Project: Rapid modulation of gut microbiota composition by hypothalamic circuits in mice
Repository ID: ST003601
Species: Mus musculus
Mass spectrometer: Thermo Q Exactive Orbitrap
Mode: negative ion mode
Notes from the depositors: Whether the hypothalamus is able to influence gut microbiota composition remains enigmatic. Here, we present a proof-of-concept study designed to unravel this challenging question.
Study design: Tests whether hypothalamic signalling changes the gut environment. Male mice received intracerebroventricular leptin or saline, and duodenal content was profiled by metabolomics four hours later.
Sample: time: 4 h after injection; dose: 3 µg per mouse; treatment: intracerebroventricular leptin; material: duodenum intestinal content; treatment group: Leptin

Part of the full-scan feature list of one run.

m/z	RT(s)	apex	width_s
256.8218	569	7.2e5	20
258.8187	569	6.7e5	10
289.0692	569	6.4e5	16
198.8090	569	6.2e5	10
253.8268	569	5.9e5	16
223.0860	569	5.8e5	16
207.8372	569	5.5e5	10
205.8402	569	5.3e5	10
409.1860	569	4.7e5	13
261.8129	569	4.3e5	10
219.8457	569	4.2e5	20
221.8428	569	3.2e5	16
444.2462	569	2.5e5	20
272.0619	569	2.4e5	16
83.0255	569	2.2e5	36
260.8159	569	2.2e5	20
291.0665	569	2.2e5	16
299.0982	569	2.1e5	13
375.1704	569	2.1e5	10
190.9293	569	2.1e5	61
225.0830	569	1.9e5	16
178.9782	569	1.8e5	68
361.0905	569	1.7e5	16
411.1829	569	1.6e5	16
182.9967	569	1.5e5	39
569.0983	569	8.5e4	16
265.8507	569	8.2e4	16
271.9903	569	6.7e4	20
162.8956	569	5.8e4	30
116.9299	569	5.7e4	33
114.0209	569	4.1e4	33
146.0834	573	2.4e5	10
320.1285	573	1.6e5	23
458.2617	573	1.3e5	33
331.1705	573	7.6e4	39
100.0048	573	6.5e4	67
82.9465	573	5.7e4	74
210.9323	576	6.6e5	13
68.9958	576	5.2e5	16
385.2094	576	4.2e5	20
